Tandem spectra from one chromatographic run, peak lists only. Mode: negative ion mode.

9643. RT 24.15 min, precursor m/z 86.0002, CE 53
86.000 100 | 58.385 66 | 68.936 59 | 56.389 57

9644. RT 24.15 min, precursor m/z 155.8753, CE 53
57.976 100 | 155.875 14 | 101.575 14 | 116.615 14 | 60.312 13 | 119.062 11

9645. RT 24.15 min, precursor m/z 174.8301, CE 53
118.967 100 | 90.972 80 | 146.962 78 | 174.830 49 | 173.085 20 | 90.967 19 | 125.926 19 | 60.078 16

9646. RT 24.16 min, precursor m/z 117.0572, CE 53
99.927 100 | 104.993 47 | 66.038 35

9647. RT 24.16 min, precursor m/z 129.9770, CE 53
91.976 100 | 61.988 84 | 60.280 75 | 83.727 72 | 55.202 69 | 103.061 69

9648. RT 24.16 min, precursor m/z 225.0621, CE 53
91.975 100 | 108.102 79 | 143.115 78 | 188.912 78 | 80.062 65

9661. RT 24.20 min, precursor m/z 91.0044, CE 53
54.855 100 | 80.436 97 | 75.930 96 | 81.672 94 | 78.568 88

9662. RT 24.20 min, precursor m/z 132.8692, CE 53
132.869 100 | 105.034 6 | 78.924 5 | 69.077 5

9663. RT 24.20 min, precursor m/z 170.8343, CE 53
170.834 100 | 77.262 11 | 100.250 11 | 60.390 11 | 89.103 10 | 94.784 10 | 72.623 10 | 70.557 9

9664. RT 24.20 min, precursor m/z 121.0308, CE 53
94.031 100 | 61.988 72 | 79.468 36 | 52.951 30 | 53.096 29 | 51.229 28 | 55.400 28

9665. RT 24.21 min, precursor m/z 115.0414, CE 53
90.507 100 | 73.056 99 | 65.169 91 | 59.700 89 | 81.617 87

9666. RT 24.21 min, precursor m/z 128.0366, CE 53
128.037 100 | 99.048 52 | 102.994 43

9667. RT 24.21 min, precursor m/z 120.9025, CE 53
84.330 100 | 92.443 96 | 113.182 86 | 86.006 85 | 57.073 75 | 55.339 73

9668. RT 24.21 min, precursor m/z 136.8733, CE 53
93.035 100 | 126.406 16 | 87.634 14 | 58.977 14 | 52.263 13

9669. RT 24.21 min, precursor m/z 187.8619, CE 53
170.612 100 | 86.498 99 | 163.839 95 | 96.149 89 | 126.991 85

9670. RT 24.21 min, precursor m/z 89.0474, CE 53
71.014 100 | 87.009 44

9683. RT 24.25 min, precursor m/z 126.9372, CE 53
82.947 100 | 69.012 20 | 59.586 16 | 90.323 16 | 69.818 15 | 87.755 14 | 50.866 14 | 50.618 13

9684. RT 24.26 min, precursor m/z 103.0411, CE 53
103.041 100 | 59.014 91 | 57.034 41 | 50.956 22

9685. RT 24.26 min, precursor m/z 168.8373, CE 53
168.837 100 | 86.217 26 | 50.536 23 | 62.225 23 | 144.290 23 | 64.373 22 | 82.690 21 | 66.854 21 | 148.037 21 | 60.037 19

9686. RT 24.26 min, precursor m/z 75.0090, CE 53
75.009 100 | 75.175 8

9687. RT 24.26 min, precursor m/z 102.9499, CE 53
59.014 100 | 73.030 42 | 57.035 42 | 59.901 19

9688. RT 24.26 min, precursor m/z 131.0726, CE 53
85.067 100 | 59.896 35 | 70.732 33 | 62.899 33 | 100.582 32 | 51.593 31 | 54.769 29 | 77.739 28

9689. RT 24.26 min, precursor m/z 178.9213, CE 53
2413.899 100 | 2002.790 86 | 679.064 80 | 456.257 64 | 385.079 59 | 292.161 53 | 223.655 53 | 231.370 53 | 256.355 51

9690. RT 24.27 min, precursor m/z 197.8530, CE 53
61.988 100 | 63.962 27 | 163.144 19 | 171.092 15

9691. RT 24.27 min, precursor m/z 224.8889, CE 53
91.976 100 | 135.930 97 | 56.231 80 | 117.278 79 | 93.741 75

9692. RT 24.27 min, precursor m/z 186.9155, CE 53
87.009 100 | 82.231 45 | 113.676 44 | 148.946 40 | 57.675 38 | 181.066 37 | 71.404 35

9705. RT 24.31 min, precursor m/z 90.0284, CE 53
90.028 100 | 70.001 5 | 87.112 5 | 68.841 4

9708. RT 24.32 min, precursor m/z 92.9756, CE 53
87.339 100 | 54.866 95 | 74.976 88 | 71.219 86 | 56.820 83 | 66.877 76 | 65.400 74

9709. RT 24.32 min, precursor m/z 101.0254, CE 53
96.947 100 | 54.774 85

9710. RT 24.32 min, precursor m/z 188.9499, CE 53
87.009 100 | 144.961 78 | 140.743 65 | 64.659 60 | 109.469 56 | 120.200 54 | 67.851 51 | 54.104 49

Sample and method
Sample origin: Rattus norvegicus
Mass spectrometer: Thermo Q Exactive Orbitrap
Time: 3 weeks treatment
Treatment: fluoxetine
Dose: 15 mg/kg/day
Material: serum
Health: control (group housed)
Sample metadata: group: Control
Study: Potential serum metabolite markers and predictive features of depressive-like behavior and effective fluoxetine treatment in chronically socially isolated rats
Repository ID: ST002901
